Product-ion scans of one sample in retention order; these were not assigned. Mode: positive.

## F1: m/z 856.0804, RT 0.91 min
233.078,65;234.079,10;235.057,100;236.061,9;237.067,4;644.007,26;645.006,3

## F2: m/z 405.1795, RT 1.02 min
143.108,7;181.054,38;199.063,100;217.073,77;218.072,5;227.059,24;235.084,9;245.068,97;246.071,7;263.079,29

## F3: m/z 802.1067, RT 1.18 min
181.083,100;182.087,11;183.098,22;184.103,3;644.007,5

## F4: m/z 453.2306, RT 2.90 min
238.989,2;267.156,3;435.219,70;436.223,12;451.219,2;453.229,100

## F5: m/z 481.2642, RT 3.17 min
103.039,3;159.081,4;175.075,4;187.076,4;192.083,3;205.086,15;207.098,7;225.090,2;231.100,3;249.110,3;251.128,2;267.159,6;481.263,100

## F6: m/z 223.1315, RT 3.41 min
91.052,7;105.033,12;106.072,6;109.100,11;123.086,10;151.070,9;162.034,8;223.132,100

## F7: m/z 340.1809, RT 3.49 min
105.034,87;181.050,100;191.035,52;265.143,67;338.103,65;340.182,91

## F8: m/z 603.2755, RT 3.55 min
227.061,30;228.064,3;245.072,42;246.075,4;263.082,36;264.086,4;415.168,100;416.171,21;417.172,4;433.178,3

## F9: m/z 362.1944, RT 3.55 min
91.056,7;137.058,6;147.045,17;149.061,7;163.074,7;245.072,10;263.086,10;359.188,6;362.195,100

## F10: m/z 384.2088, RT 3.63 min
107.050,7;123.044,7;123.079,5;149.059,7;151.039,7;231.092,8;233.070,7;365.197,6;381.196,5;381.701,5;382.236,9;384.209,100

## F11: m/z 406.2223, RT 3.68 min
89.059,1;105.036,1;111.041,1;133.086,2;167.076,1;175.074,1;177.115,1;181.046,2;189.043,1;225.148,2;240.114,2;277.101,2;347.166,1;389.194,1;391.209,3;393.211,2;403.714,3;404.239,1;406.222,100

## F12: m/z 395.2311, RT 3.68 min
89.060,100;123.045,12;133.088,89;144.075,28;177.092,19;177.113,34;193.086,17;197.012,12;199.097,12;347.173,12;351.197,11;393.191,13

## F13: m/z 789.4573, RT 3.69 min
297.153,2;395.121,1;499.198,6;787.450,1;789.459,100

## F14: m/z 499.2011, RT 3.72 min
80.949,4;105.034,4;145.019,8;149.062,3;151.041,6;160.992,12;161.996,5;179.003,23;181.048,7;197.016,12;215.025,9;230.073,4;233.081,100;234.085,8;249.045,28;250.050,10;267.058,59;268.061,16;269.058,6;271.051,5;285.026,4;285.068,32;286.027,4;286.072,6;287.022,19;287.073,5;287.119,7;289.108,3;291.126,13;291.162,6;293.143,8;303.042,5;305.034,15;497.187,5;497.281,4;499.200,16

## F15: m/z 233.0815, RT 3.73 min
71.953,4;77.040,13;100.988,6;101.995,4;102.970,5;105.034,59;106.039,33;116.997,6;118.008,7;118.066,4;120.993,6;147.983,24;148.990,7;149.012,5;149.062,17;150.070,5;152.046,6;160.996,35;161.995,22;162.995,4;164.986,7;165.020,8;165.996,13;169.988,7;171.189,5;179.004,50;180.007,14;183.002,8;184.006,8;197.015,43;198.019,26;201.007,6;202.019,6;215.026,20;216.034,10;233.082,100

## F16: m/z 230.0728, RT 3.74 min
77.040,8;95.050,3;100.992,6;105.034,100;106.038,7;117.002,8;119.003,2;145.019,11;147.985,12;149.061,40;150.064,5;160.993,82;161.997,6;163.029,7;164.987,2;165.996,8;179.003,78;179.976,2;180.005,4;184.008,4;197.014,58;198.017,5;202.016,2;215.025,31;216.028,3

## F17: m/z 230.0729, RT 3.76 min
77.039,11;95.051,4;100.992,7;105.035,100;106.037,7;107.042,2;117.001,5;145.020,10;147.985,13;149.061,32;150.066,4;160.993,86;161.996,6;163.030,9;164.985,2;165.995,13;179.004,72;180.009,4;184.006,6;197.014,57;215.025,34;216.025,2

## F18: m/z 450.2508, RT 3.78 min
89.059,2;133.088,2;144.079,1;177.112,1;196.086,1;233.079,2;251.089,1;262.131,1;277.100,1;425.227,1;447.244,3;447.742,3;448.250,1;450.250,100

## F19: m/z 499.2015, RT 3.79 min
125.061,6;151.040,100;152.044,8;153.057,14;154.064,4;169.052,9;185.083,26;186.086,2;233.082,5;289.144,10;290.149,3;291.159,4;295.084,5;493.270,3;493.774,2;499.202,22

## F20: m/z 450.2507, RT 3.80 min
105.037,3;149.061,3;160.995,4;177.117,3;205.081,3;229.080,3;233.081,13;239.125,4;249.151,11;267.130,4;289.104,5;389.197,4;393.228,3;435.231,3;447.239,8;447.745,5;450.249,100

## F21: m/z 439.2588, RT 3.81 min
231.103,20;232.106,2;233.081,100;234.084,5;301.102,5;437.257,16

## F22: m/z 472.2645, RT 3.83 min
89.059,2;133.089,1;165.054,1;177.113,1;233.080,2;247.061,1;251.164,1;261.113,4;263.128,2;265.145,2;267.125,1;267.162,1;447.246,1;469.256,3;469.758,3;470.271,1;472.264,100

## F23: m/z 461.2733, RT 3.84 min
87.048,3;89.061,34;131.071,3;133.087,21;144.079,6;166.093,4;177.115,18;217.079,2;221.141,6;233.081,24;234.081,3;243.123,5;249.150,5;251.166,100;252.170,11;261.114,4;265.148,2;375.208,2;435.230,4

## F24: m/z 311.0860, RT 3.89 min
92.051,16;108.046,35;109.048,3;127.052,3;141.054,3;154.063,12;155.070,6;156.013,43;156.079,100;157.016,3;157.082,7;173.061,10;218.026,11;230.082,5;245.107,13;311.086,22

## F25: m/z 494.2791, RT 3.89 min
89.061,1;105.037,1;133.085,1;144.079,1;209.075,1;218.100,1;233.085,1;249.149,2;265.149,1;267.163,2;269.139,1;281.142,1;281.174,1;283.164,1;315.240,1;333.072,1;355.049,2;356.063,1;491.270,5;491.772,2;492.278,1;494.279,100

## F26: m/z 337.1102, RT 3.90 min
155.039,2;160.993,4;179.002,2;197.013,6;215.031,3;267.157,2;335.067,2;335.188,100;337.109,9

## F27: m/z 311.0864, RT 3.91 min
92.051,22;93.056,2;108.046,40;109.048,3;127.052,4;141.056,4;154.063,10;155.070,8;156.014,37;156.079,100;157.082,8;173.061,9;218.026,8;230.083,4;245.107,10;311.085,15

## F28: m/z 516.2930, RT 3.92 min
89.060,1;133.088,1;177.114,1;277.107,1;305.141,1;513.283,2;513.783,1;514.286,1;516.293,100

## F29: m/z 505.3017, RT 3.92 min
89.061,84;90.065,7;111.039,5;117.091,5;124.084,7;133.087,100;144.079,34;151.039,6;166.092,19;177.116,51;181.053,12;199.109,5;221.140,6;233.080,19;249.051,8;249.154,5;265.039,5;265.168,7;277.109,28;278.112,5;281.138,6;293.144,11;293.177,7;303.152,5;305.162,5;331.174,8;340.083,5;349.185,8;419.228,7;435.237,9;479.252,7;503.256,6

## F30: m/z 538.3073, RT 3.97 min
89.061,1;177.114,1;535.298,1;535.798,1;536.298,1;538.307,100

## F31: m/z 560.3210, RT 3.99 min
133.087,1;144.079,1;177.114,1;337.112,1;557.314,1;557.815,1;560.321,100

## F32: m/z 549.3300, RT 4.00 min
87.046,8;89.061,72;124.082,5;131.070,8;133.088,100;144.079,52;166.094,17;175.097,5;177.116,59;179.125,5;221.144,17;233.083,17;237.115,9;283.181,6;287.150,9;305.136,5;325.127,9;331.185,7;337.111,77;338.110,14;347.167,6;349.192,7;419.233,10;435.238,7;546.301,5;547.294,6

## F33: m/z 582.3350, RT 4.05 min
89.061,1;133.088,1;166.095,1;177.114,1;209.086,1;217.083,1;249.149,1;353.200,1;579.331,2;579.827,1;580.327,1;582.334,100

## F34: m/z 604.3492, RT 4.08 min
89.062,1;133.088,1;601.340,2;601.843,1;604.349,100

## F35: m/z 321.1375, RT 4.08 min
109.065,3;119.088,3;187.078,5;305.177,6;319.159,9;321.138,100

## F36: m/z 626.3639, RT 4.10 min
89.061,1;133.089,1;144.080,1;177.115,1;541.023,2;623.047,10;623.354,2;623.854,1;624.050,3;624.360,1;626.364,100

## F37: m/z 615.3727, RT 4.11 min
87.047,6;89.061,63;107.052,5;122.065,7;124.084,5;133.088,100;134.094,5;144.079,48;166.094,20;175.097,9;177.115,65;178.115,5;188.105,15;210.120,8;221.143,10;265.170,6;283.181,4;287.153,4;309.202,6;335.102,5;347.176,7;349.201,6;569.327,4;611.841,18;612.342,26;612.851,5;613.368,15

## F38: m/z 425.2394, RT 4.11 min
123.048,12;133.090,21;144.077,10;155.110,13;167.071,11;174.074,16;196.089,11;207.059,9;221.145,9;233.075,32;277.105,14;321.125,9;323.191,9;351.217,12;423.243,100

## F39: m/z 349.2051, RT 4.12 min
109.103,2;121.098,2;137.097,2;207.139,2;245.123,4;249.119,5;251.129,2;333.212,3;347.194,5;349.207,100

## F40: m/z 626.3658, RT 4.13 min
80.058,3;87.045,2;89.062,16;102.069,7;117.094,2;124.083,6;133.088,27;134.090,3;155.103,5;177.116,6;221.144,2;394.980,2;415.986,2;478.001,2;479.000,4;541.024,11;622.048,4;623.049,100;623.360,3;624.049,28;626.365,73

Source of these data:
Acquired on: maXis
Run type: blank
Method: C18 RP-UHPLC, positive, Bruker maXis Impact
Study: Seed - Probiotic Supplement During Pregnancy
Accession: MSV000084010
